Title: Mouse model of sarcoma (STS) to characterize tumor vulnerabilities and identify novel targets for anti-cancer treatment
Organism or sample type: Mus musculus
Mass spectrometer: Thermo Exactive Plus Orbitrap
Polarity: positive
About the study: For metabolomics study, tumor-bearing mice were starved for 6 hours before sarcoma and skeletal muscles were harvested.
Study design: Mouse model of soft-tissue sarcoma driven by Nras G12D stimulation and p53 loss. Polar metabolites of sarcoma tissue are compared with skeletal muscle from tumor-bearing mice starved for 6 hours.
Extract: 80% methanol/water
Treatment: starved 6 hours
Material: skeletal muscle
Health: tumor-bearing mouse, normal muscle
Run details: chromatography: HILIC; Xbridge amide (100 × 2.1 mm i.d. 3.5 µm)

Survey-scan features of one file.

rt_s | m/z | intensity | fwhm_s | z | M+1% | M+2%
554 | 314.845 | 1.3e5 | 12 | - | - | -
554 | 194.033 | 9.8e4 | 13 | - | - | -
554 | 218.150 | 7.6e4 | 7 | - | - | -
554 | 181.029 | 7.2e4 | 10 | - | - | -
554 | 109.076 | 6.6e4 | 11 | - | - | -
554 | 222.030 | 6.3e4 | 9 | - | - | -
554 | 160.046 | 6.0e4 | 6 | - | - | -
554 | 194.877 | 4.7e4 | 5 | - | - | -
554 | 247.177 | 4.4e4 | 6 | - | - | -
554 | 233.079 | 4.3e4 | 11 | - | - | -
554 | 119.019 | 3.9e4 | 6 | - | - | -
554 | 127.039 | 3.7e4 | 5 | - | - | -
554 | 137.046 | 3.4e4 | 5 | - | - | -
554 | 86.060 | 3.2e4 | 9 | - | - | -
554 | 348.070 | 2.8e4 | 6 | - | - | -
555 | 196.878 | 3.7e5 | 5 | - | - | -
555 | 158.013 | 2.5e5 | 9 | - | - | -
555 | 216.868 | 2.2e5 | 4 | - | - | -
555 | 194.118 | 2.0e5 | 7 | - | - | -
555 | 126.103 | 1.8e5 | 10 | - | - | -
555 | 276.908 | 1.6e5 | 16 | - | - | -
555 | 234.834 | 9.9e4 | 4 | - | - | -
555 | 70.065 | 6.5e4 | 53 | - | - | -
555 | 302.905 | 6.1e4 | 16 | - | - | -
555 | 349.055 | 5.1e4 | 10 | - | - | -
555 | 128.071 | 4.9e4 | 10 | - | - | -
555 | 167.049 | 4.8e4 | 12 | - | - | -
555 | 166.052 | 4.6e4 | 7 | - | - | -
555 | 82.014 | 4.4e4 | 12 | - | - | -
555 | 116.071 | 4.0e4 | 10 | - | - | -
555 | 120.102 | 3.6e4 | 6 | - | - | -
555 | 157.080 | 3.4e4 | 10 | - | - | -
555 | 100.024 | 3.3e4 | 5 | - | - | -
555 | 286.034 | 3.1e4 | 6 | - | - | -
555 | 91.054 | 2.9e4 | 6 | - | - | -
555 | 189.053 | 2.8e4 | 5 | - | - | -
555 | 190.003 | 2.4e4 | 9 | - | - | -
556 | 282.897 | 3.4e5 | 5 | - | - | -
556 | 340.882 | 3.0e5 | 7 | - | - | -
556 | 170.033 | 2.6e5 | 9 | - | - | -
556 | 348.869 | 2.4e5 | 5 | - | - | -
556 | 80.951 | 2.2e5 | 6 | - | - | -
556 | 216.015 | 1.3e5 | 7 | - | - | -
556 | 158.922 | 1.3e5 | 5 | - | - | -
556 | 80.954 | 1.2e5 | 7 | - | - | -
556 | 438.859 | 1.1e5 | 14 | - | - | -
556 | 286.931 | 9.0e4 | 6 | - | - | -
556 | 318.948 | 6.7e4 | 6 | - | - | -
556 | 255.098 | 4.3e4 | 5 | - | - | -
557 | 180.904 | 5.0e5 | 7 | - | - | -
557 | 406.911 | 3.0e5 | 6 | - | - | -
557 | 184.920 | 2.9e5 | 6 | - | - | -
557 | 226.931 | 2.0e5 | 13 | - | - | -
557 | 364.900 | 1.3e5 | 5 | - | - | -
557 | 360.959 | 1.1e5 | 13 | - | - | -
557 | 326.906 | 1.1e5 | 5 | - | - | -
557 | 262.907 | 9.9e4 | 9 | - | - | -
557 | 528.907 | 5.6e4 | 5 | - | - | -
557 | 252.890 | 4.8e4 | 15 | - | - | -
557 | 692.856 | 4.5e4 | 11 | - | - | -
557 | 192.015 | 4.2e4 | 5 | - | - | -
558 | 348.926 | 5.0e5 | 9 | - | - | -
558 | 496.901 | 4.0e5 | 8 | - | - | -
558 | 578.904 | 3.9e5 | 7 | - | - | -
558 | 488.915 | 2.7e5 | 9 | - | - | -
558 | 128.948 | 2.5e5 | 6 | - | - | -
558 | 512.933 | 2.3e5 | 9 | 1 | 46 | 27
558 | 430.929 | 2.2e5 | 9 | - | - | -
558 | 570.917 | 2.0e5 | 8 | - | - | -
558 | 742.910 | 1.6e5 | 5 | - | - | -
558 | 160.959 | 1.5e5 | 12 | - | - | -
558 | 652.920 | 1.4e5 | 7 | - | - | -
558 | 594.878 | 1.2e5 | 6 | - | - | -
558 | 454.891 | 1.2e5 | 12 | - | - | -
558 | 408.964 | 1.1e5 | 9 | - | - | -
558 | 434.963 | 1.1e5 | 9 | - | - | -
558 | 372.888 | 1.0e5 | 13 | - | - | -
558 | 734.922 | 8.9e4 | 6 | - | - | -
558 | 520.863 | 8.5e4 | 11 | - | - | -
558 | 104.980 | 8.0e4 | 6 | - | - | -
558 | 352.960 | 8.0e4 | 9 | - | - | -
558 | 676.880 | 7.7e4 | 7 | - | - | -
558 | 294.918 | 7.6e4 | 9 | - | - | -
558 | 105.004 | 7.4e4 | 5 | - | - | -
558 | 268.922 | 7.1e4 | 5 | - | - | -
558 | 536.894 | 6.9e4 | 9 | - | - | -
558 | 602.866 | 6.7e4 | 13 | - | - | -
558 | 488.972 | 6.6e4 | 7 | - | - | -
558 | 758.884 | 5.8e4 | 7 | - | - | -
558 | 474.919 | 5.8e4 | 12 | - | - | -
558 | 516.968 | 5.6e4 | 7 | - | - | -
558 | 104.984 | 5.5e4 | 15 | - | - | -
558 | 392.916 | 5.1e4 | 7 | - | - | -
558 | 766.870 | 4.9e4 | 8 | - | - | -
558 | 71.242 | 4.9e4 | 5 | - | - | -
558 | 263.112 | 4.6e4 | 19 | - | - | -
558 | 490.966 | 4.4e4 | 5 | - | - | -
560 | 344.985 | 4.4e5 | 12 | - | - | -
560 | 612.985 | 4.3e5 | 7 | 1 | 16 | -
560 | 636.946 | 3.5e5 | 7 | 1 | 15 | -
560 | 128.959 | 3.5e5 | 12 | - | - | -
560 | 726.937 | 3.4e5 | 8 | 1 | 17 | -
560 | 270.957 | 3.3e5 | 11 | - | - | -
560 | 246.933 | 3.2e5 | 12 | - | - | -
560 | 472.997 | 2.7e5 | 9 | - | - | -
560 | 694.988 | 2.2e5 | 7 | - | - | -
560 | 200.041 | 2.1e5 | 14 | - | - | -
560 | 718.950 | 2.0e5 | 6 | - | - | -
560 | 660.908 | 2.0e5 | 9 | - | - | -
560 | 628.959 | 1.9e5 | 8 | - | - | -
560 | 426.988 | 1.7e5 | 11 | - | - | -
560 | 586.892 | 1.7e5 | 11 | - | - | -
560 | 534.976 | 1.6e5 | 6 | - | - | -
560 | 516.988 | 1.5e5 | 7 | - | - | -
560 | 128.946 | 1.4e5 | 7 | - | - | -
560 | 529.916 | 1.4e5 | 7 | - | - | -
560 | 406.968 | 1.3e5 | 9 | - | - | -
560 | 442.949 | 1.2e5 | 8 | - | - | -
560 | 800.952 | 1.2e5 | 7 | - | - | -
560 | 582.995 | 1.0e5 | 7 | - | - | -
560 | 594.936 | 9.7e4 | 7 | - | - | -
560 | 305.001 | 9.7e4 | 18 | - | - | -
560 | 824.913 | 9.6e4 | 7 | - | - | -
560 | 710.962 | 9.5e4 | 7 | - | - | -
560 | 776.990 | 9.4e4 | 6 | - | - | -
560 | 525.923 | 8.8e4 | 9 | - | - | -
560 | 599.939 | 8.7e4 | 7 | - | - | -
560 | 541.897 | 8.0e4 | 8 | - | - | -
560 | 595.944 | 8.0e4 | 5 | - | - | -
560 | 664.998 | 7.9e4 | 6 | - | - | -
560 | 574.911 | 7.7e4 | 7 | - | - | -
560 | 640.940 | 7.6e4 | 7 | - | - | -
560 | 484.921 | 7.3e4 | 5 | - | - | -
560 | 611.919 | 7.2e4 | 8 | - | - | -
560 | 263.985 | 7.1e4 | 14 | - | - | -
560 | 128.961 | 6.9e4 | 11 | - | - | -
560 | 832.900 | 6.9e4 | 8 | - | - | -
560 | 607.926 | 6.7e4 | 8 | - | - | -
560 | 882.954 | 6.3e4 | 8 | - | - | -
560 | 207.973 | 6.3e4 | 14 | - | - | -
560 | 792.964 | 6.0e4 | 6 | - | - | -
560 | 545.890 | 5.9e4 | 8 | - | - | -
560 | 656.914 | 5.8e4 | 5 | - | - | -
560 | 590.993 | 5.6e4 | 8 | - | - | -
560 | 684.868 | 5.3e4 | 9 | - | - | -
560 | 537.903 | 5.2e4 | 7 | - | - | -
560 | 326.983 | 5.2e4 | 13 | - | - | -
560 | 618.896 | 4.9e4 | 9 | - | - | -
560 | 469.448 | 4.6e4 | 6 | - | - | -
560 | 544.881 | 4.3e4 | 12 | - | - | -
561 | 210.957 | 5.1e5 | 13 | - | - | -
561 | 392.990 | 3.5e5 | 9 | - | - | -
561 | 761.017 | 3.4e5 | 7 | 1 | 19 | -
561 | 784.979 | 3.3e5 | 8 | 1 | 22 | -
561 | 418.989 | 3.1e5 | 8 | - | - | -
561 | 390.994 | 2.6e5 | 8 | - | - | -
561 | 90.977 | 2.5e5 | 13 | - | - | -
561 | 278.945 | 2.1e5 | 9 | - | - | -
561 | 509.949 | 2.0e5 | 7 | - | - | -
561 | 505.955 | 2.0e5 | 7 | - | - | -
561 | 526.989 | 1.9e5 | 7 | - | - | -
561 | 808.939 | 1.8e5 | 8 | - | - | -
561 | 458.946 | 1.8e5 | 9 | - | - | -
561 | 517.936 | 1.7e5 | 8 | - | - | -
561 | 485.987 | 1.7e5 | 6 | - | - | -
561 | 843.020 | 1.6e5 | 6 | - | - | -
561 | 550.951 | 1.6e5 | 7 | - | - | -
561 | 360.947 | 1.4e5 | 9 | - | - | -
561 | 411.010 | 1.3e5 | 9 | - | - | -
561 | 638.999 | 1.3e5 | 8 | - | - | -
561 | 558.937 | 1.3e5 | 7 | - | - | -
561 | 540.949 | 1.2e5 | 8 | - | - | -
561 | 866.981 | 1.2e5 | 8 | - | - | -
561 | 591.952 | 1.2e5 | 7 | - | - | -
561 | 328.937 | 1.1e5 | 8 | - | - | -
561 | 587.958 | 9.6e4 | 7 | - | - | -
561 | 524.953 | 9.3e4 | 7 | - | - | -
561 | 146.019 | 9.2e4 | 11 | - | - | -
561 | 308.909 | 9.0e4 | 11 | - | - | -
561 | 352.969 | 8.8e4 | 11 | - | - | -
561 | 622.951 | 8.8e4 | 7 | - | - | -
561 | 518.966 | 8.4e4 | 8 | - | - | -
561 | 606.957 | 8.3e4 | 7 | - | - | -
561 | 685.933 | 7.1e4 | 6 | - | - | -
561 | 493.974 | 6.8e4 | 5 | - | - | -
561 | 270.977 | 6.4e4 | 11 | - | - | -
561 | 890.941 | 6.1e4 | 6 | - | - | -
561 | 284.986 | 5.8e4 | 6 | - | - | -
561 | 688.959 | 5.2e4 | 7 | - | - | -
561 | 466.980 | 5.1e4 | 11 | - | - | -
561 | 684.925 | 5.0e4 | 8 | - | - | -
561 | 669.960 | 4.8e4 | 5 | - | - | -
561 | 774.857 | 3.5e4 | 11 | - | - | -
562 | 438.917 | 2.9e5 | 9 | - | - | -
562 | 336.986 | 2.8e5 | 9 | - | - | -
562 | 172.980 | 2.8e5 | 11 | - | - | -
562 | 578.962 | 2.7e5 | 8 | 1 | 48 | 36
562 | 468.947 | 2.5e5 | 7 | - | - | -
562 | 520.920 | 2.5e5 | 9 | 1 | 51 | -
562 | 500.993 | 2.2e5 | 8 | - | - | -
